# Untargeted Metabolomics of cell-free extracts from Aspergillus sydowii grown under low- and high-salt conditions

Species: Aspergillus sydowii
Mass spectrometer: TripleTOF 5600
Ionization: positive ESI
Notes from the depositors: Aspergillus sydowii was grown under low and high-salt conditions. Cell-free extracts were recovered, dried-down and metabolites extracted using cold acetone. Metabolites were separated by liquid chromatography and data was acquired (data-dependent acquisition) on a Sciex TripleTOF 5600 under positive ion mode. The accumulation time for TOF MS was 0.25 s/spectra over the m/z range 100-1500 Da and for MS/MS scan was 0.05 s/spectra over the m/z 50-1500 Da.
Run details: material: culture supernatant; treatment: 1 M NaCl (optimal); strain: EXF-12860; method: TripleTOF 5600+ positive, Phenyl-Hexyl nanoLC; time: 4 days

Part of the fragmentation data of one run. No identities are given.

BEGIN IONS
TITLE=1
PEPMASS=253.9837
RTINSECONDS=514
158.9719 21
163.0970 21
165.8997 100
195.9090 82
195.9490 44
207.9400 28
208.9144 27
209.1021 39
209.9641 45
235.9462 65
END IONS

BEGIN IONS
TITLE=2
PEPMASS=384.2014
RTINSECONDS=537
237.8556 12
252.0659 14
255.0663 41
268.1050 23
270.1451 14
273.0749 19
297.0790 11
301.1872 16
320.1790 100
320.6775 21
END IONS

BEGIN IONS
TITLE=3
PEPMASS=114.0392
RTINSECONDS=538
56.9698 4
59.0511 7
73.0480 3
93.0285 3
97.9910 7
98.9763 100
99.9817 4
102.0333 3
105.0377 14
114.0390 12
END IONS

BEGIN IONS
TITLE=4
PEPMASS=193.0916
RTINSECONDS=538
89.0596 13
116.9576 12
132.0443 13
133.0513 33
134.9376 16
145.0129 14
146.9691 14
146.9917 91
147.9738 14
193.0947 100
END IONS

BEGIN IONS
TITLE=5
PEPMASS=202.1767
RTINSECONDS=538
99.9722 7
114.9552 13
128.9563 13
143.9603 22
156.0509 12
156.0707 8
160.9739 34
174.1369 10
184.0863 13
202.1783 100
END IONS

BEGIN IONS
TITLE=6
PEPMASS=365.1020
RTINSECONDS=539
272.9286 3
277.1172 100
300.9156 7
307.0386 41
319.0185 11
329.1477 15
END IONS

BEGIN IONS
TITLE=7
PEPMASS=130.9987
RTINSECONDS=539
59.0538 8
73.0491 7
73.0654 15
84.9603 100
89.0614 14
95.0841 6
98.9771 5
112.9573 7
122.0452 9
131.0021 14
END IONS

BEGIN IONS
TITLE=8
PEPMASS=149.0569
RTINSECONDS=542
61.0307 36
61.0394 8
84.9590 8
89.0609 100
91.0627 10
93.0709 5
98.9775 17
130.9991 7
131.1041 7
140.0029 8
END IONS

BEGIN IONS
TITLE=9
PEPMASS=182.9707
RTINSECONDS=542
80.9948 11
97.9720 14
98.9828 25
105.0340 25
127.0157 32
136.9306 100
137.0540 13
141.9603 54
155.0477 43
155.0666 13
END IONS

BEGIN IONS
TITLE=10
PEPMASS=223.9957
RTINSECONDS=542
136.9295 44
177.9515 10
177.9633 13
178.0907 12
182.0795 18
182.9592 11
183.0474 40
188.0199 11
201.0629 11
208.0325 100
END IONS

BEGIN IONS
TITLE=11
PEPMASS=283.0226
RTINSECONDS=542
136.9312 58
189.0518 9
192.9524 14
199.9859 23
224.9798 100
236.8544 13
236.9694 29
239.0230 8
242.9895 16
265.2452 8
END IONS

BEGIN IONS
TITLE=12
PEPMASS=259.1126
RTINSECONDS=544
136.9316 2
143.0003 12
171.0493 2
171.1120 100
189.1263 10
194.9731 4
201.0453 3
213.0176 4
213.0432 3
259.1147 67
END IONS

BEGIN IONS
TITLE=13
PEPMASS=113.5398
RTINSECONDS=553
67.0534 37
71.0526 16
93.0280 13
93.0763 19
95.0852 6
98.9756 100
END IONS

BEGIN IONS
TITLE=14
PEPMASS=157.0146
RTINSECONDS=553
83.0835 11
97.1009 6
98.9753 100
100.9975 11
111.0373 9
121.1069 6
129.0030 13
129.0276 9
129.0390 10
139.1078 21
END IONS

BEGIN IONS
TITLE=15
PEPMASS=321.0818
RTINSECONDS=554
200.9963 6
201.0101 5
232.9996 10
261.1123 10
275.0038 7
275.0812 100
275.1063 13
279.1323 4
293.1136 8
303.1350 30
END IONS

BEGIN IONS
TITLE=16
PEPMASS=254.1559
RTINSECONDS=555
85.0305 30
127.0438 22
145.0494 89
145.0601 13
163.0587 100
166.9402 6
180.0967 10
183.9062 6
237.1379 22
254.1591 23
END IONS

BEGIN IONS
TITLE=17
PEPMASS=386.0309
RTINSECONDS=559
197.9592 53
209.9244 41
209.9371 26
263.9365 43
281.0529 50
282.0522 100
284.0446 83
293.9497 60
298.0849 26
311.9605 85
END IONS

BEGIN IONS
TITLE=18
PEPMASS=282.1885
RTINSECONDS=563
151.0269 36
160.9786 31
165.8998 51
170.9099 32
188.9781 34
236.0260 34
236.0939 45
240.9505 80
265.1200 40
266.0204 100
END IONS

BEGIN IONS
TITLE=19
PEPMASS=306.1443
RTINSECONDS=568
86.0642 17
127.0886 15
130.0126 27
189.0862 42
197.0904 72
219.1736 70
261.0932 38
270.0552 34
288.2302 18
306.1454 100
END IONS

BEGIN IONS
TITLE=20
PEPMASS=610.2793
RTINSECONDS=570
155.0826 7
189.0877 6
268.1248 7
286.1379 36
355.0738 5
422.2004 12
456.2080 26
553.2411 6
553.2632 8
610.2750 100
END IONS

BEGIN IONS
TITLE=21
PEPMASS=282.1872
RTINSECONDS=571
188.9923 100
223.9474 18
264.1157 20
END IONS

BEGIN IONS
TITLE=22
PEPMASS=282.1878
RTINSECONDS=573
165.9061 52
190.9877 59
224.0542 94
235.9967 100
236.0228 84
236.1033 63
241.0854 73
254.0960 49
264.1173 69
265.1158 76
END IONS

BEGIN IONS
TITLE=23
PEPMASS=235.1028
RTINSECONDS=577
143.0013 13
159.9751 15
160.9547 14
175.1487 15
179.1057 19
188.9839 28
189.9872 40
191.1806 17
207.1129 18
217.1941 100
END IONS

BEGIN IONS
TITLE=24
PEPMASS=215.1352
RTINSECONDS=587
109.1015 20
127.1113 100
129.0014 27
141.0672 9
141.1023 14
157.0347 90
169.0632 29
169.1326 47
187.1457 15
197.1272 72
END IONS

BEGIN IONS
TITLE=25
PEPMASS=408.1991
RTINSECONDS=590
130.1584 49
145.0576 19
171.1113 100
172.1153 72
173.0545 42
199.0702 12
216.1000 10
244.0938 14
283.1789 19
398.2036 14
END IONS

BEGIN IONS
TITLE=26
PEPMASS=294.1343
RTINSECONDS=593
158.9724 87
159.9472 31
163.0390 46
188.0123 100
206.0221 64
210.1156 49
248.0337 30
248.1110 42
248.1316 77
258.1169 41
END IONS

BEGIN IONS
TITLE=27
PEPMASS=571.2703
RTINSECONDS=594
143.0788 2
171.0762 5
173.0895 9
189.0945 2
286.1397 100
397.1630 2
415.1782 5
415.1917 2
456.2065 7
571.2639 34
END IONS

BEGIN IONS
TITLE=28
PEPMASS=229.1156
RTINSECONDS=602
130.1606 8
141.0982 8
169.0948 8
171.1125 100
182.9664 7
183.0502 23
187.9850 9
211.0526 6
211.1091 49
229.1153 25
END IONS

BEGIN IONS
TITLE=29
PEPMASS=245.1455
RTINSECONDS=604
86.0977 6
157.0335 3
181.0971 3
197.0908 100
227.1383 7
245.1494 7
END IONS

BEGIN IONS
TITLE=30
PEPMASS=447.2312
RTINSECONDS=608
73.0482 3
147.0643 6
326.9843 5
341.0195 21
342.0175 14
343.0165 100
362.2051 4
429.0847 3
431.0887 23
447.2312 6
END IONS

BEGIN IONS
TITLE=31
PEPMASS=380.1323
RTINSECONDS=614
205.0466 8
206.0783 8
236.0920 100
245.8881 12
254.1002 70
258.0198 9
268.0826 18
304.0137 21
362.1267 70
380.1340 95
END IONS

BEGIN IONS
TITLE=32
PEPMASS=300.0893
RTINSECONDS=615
136.0618 100
137.0647 12
138.0644 6
165.9012 8
195.9082 6
239.1476 24
253.9913 7
282.0523 9
284.0470 37
300.0928 70
END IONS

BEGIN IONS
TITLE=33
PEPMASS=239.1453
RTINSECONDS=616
89.0617 63
133.0859 100
151.0932 8
151.1068 3
177.1171 20
193.0489 4
195.1240 17
END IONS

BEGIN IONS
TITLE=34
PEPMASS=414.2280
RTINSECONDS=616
70.0671 7
155.0782 8
183.1493 44
211.1426 25
226.1168 29
286.1758 100
311.2077 66
339.1691 9
339.2037 45
343.1953 8
END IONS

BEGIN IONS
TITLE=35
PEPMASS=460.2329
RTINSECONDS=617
143.0795 9
143.1234 9
171.0780 6
272.1275 56
290.1313 100
290.1530 16
326.0892 7
372.1041 10
397.2259 6
451.7105 7
END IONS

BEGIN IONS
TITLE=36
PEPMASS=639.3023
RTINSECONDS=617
311.1696 5
339.1640 11
341.1857 13
396.1841 22
398.2012 4
439.2263 5
467.2154 12
506.2388 3
511.2495 100
524.2408 15
END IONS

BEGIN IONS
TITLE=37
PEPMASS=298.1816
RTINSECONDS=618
136.0615 100
145.0314 3
163.0427 4
199.1074 3
207.1217 3
235.1161 2
253.1278 17
266.0206 2
282.0514 45
298.1831 9
END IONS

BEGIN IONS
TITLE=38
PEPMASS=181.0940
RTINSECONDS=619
98.9748 5
121.0961 3
135.0601 6
135.0777 3
139.9615 6
139.9991 5
153.1017 33
163.0697 3
163.0892 5
181.0951 100
END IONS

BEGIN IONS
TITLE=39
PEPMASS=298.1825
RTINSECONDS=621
133.0871 4
136.0612 26
207.1265 6
208.0176 5
235.1118 7
253.1268 30
253.1406 7
266.0277 8
281.0381 6
282.0505 100
END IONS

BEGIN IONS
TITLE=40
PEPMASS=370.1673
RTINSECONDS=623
116.0690 33
141.0670 50
159.0744 100
171.0766 58
173.0964 52
187.0752 94
268.1337 33
277.1422 30
286.1436 63
341.1464 47
END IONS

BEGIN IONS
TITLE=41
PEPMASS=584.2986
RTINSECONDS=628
155.0818 6
189.0859 12
283.1393 9
286.1399 100
343.1586 25
368.2267 12
396.2248 9
414.1647 56
566.2943 7
584.2949 37
END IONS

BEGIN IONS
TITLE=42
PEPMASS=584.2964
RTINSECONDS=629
155.0807 7
189.0856 10
226.1212 5
286.1380 100
343.1594 20
368.2243 13
396.2191 11
414.1604 68
509.2700 5
584.2993 44
END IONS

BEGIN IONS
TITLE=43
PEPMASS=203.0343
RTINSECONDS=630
83.0851 5
115.1146 6
127.0391 100
129.0055 6
145.1268 5
157.0125 7
157.0353 60
157.0633 9
185.0896 7
203.0335 22
END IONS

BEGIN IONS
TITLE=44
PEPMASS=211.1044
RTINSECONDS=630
105.0340 2
147.0949 5
165.0615 3
165.1036 2
169.0536 2
169.1010 3
175.0759 2
181.0988 6
193.0976 21
211.1076 100
END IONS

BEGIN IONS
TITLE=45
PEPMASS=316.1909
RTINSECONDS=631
87.0427 22
173.1336 8
175.0959 71
224.0635 14
227.1332 21
228.1420 27
228.1559 20
263.1474 100
298.1099 11
298.1854 16
END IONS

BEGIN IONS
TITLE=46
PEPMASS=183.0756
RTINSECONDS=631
97.9715 30
105.0348 30
109.0227 24
127.0158 18
127.0330 19
137.0558 12
137.9622 13
141.9579 100
155.0519 58
155.1178 16
END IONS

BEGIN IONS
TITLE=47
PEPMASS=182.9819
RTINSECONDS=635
97.9690 27
98.9850 27
105.0314 18
127.0157 48
137.0559 21
138.9719 20
141.9585 100
155.0468 67
155.0667 29
155.1190 22
END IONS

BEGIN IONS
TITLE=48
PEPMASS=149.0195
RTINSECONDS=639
59.0513 6
61.0311 9
73.0671 14
89.0593 21
91.0623 1
117.0874 5
121.0328 2
121.0778 2
131.1115 3
149.0233 100
END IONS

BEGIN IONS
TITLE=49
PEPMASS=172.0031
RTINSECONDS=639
126.0918 4
139.9900 2
141.9589 6
153.9958 100
172.0070 46
END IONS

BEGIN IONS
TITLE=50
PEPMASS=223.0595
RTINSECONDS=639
130.9978 4
139.0363 6
149.0254 15
177.0523 15
205.0978 11
206.0963 4
206.1124 4
207.0320 100
209.0124 4
223.0634 91
END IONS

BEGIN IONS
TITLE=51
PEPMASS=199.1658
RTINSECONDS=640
69.0720 38
111.1150 100
153.0588 15
153.0688 21
153.1316 7
157.9652 8
181.0056 11
181.0378 24
181.0842 16
199.1680 64
END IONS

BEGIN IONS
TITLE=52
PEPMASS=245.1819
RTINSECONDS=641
86.0976 45
129.0031 8
157.0326 15
158.0032 12
158.9715 11
181.0968 21
199.0795 7
227.0861 12
227.1365 8
245.1859 100
END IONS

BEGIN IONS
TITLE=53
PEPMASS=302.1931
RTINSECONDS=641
123.1147 13
195.0690 3
209.9282 4
244.1342 2
244.1477 13
244.1619 5
255.9787 8
284.0958 13
286.0515 4
302.1947 100
END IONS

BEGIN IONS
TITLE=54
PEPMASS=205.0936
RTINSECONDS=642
120.0810 21
131.0496 2
132.0806 5
140.9843 1
148.0748 3
149.0219 1
160.0757 3
177.1021 19
178.9039 1
205.0974 100
END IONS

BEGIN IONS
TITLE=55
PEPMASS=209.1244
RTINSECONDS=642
103.0761 18
121.0252 33
123.0023 19
139.0386 63
153.1368 49
163.0347 100
163.0938 14
167.0686 25
181.1312 70
191.0633 14
END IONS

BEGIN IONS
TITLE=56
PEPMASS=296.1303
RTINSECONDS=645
162.9837 5
188.0172 5
195.9111 4
208.0251 5
238.0565 5
250.0322 6
250.0561 6
281.0969 4
281.1084 14
296.1320 100
END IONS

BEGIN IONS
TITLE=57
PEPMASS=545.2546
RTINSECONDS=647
171.0759 12
173.0638 3
244.0895 5
256.1653 3
284.1608 4
302.1706 100
373.2110 10
414.1636 5
527.2462 3
545.2482 13
END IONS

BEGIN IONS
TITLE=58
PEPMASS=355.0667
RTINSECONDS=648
73.0472 4
266.9962 31
267.0380 5
268.9770 3
281.0499 8
284.9985 3
295.0944 5
337.1190 10
339.0243 3
355.0702 100
END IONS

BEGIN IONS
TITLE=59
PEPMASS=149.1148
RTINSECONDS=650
59.0520 36
61.0321 22
73.0662 91
89.0612 100
91.0639 12
117.0896 6
121.0238 12
131.0550 15
131.1078 12
149.1138 41
END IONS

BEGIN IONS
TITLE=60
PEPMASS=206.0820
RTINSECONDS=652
86.0622 22
120.0474 45
120.0809 18
121.0863 40
146.0682 23
158.9759 37
159.9795 21
178.1031 56
188.0168 24
188.0764 100
END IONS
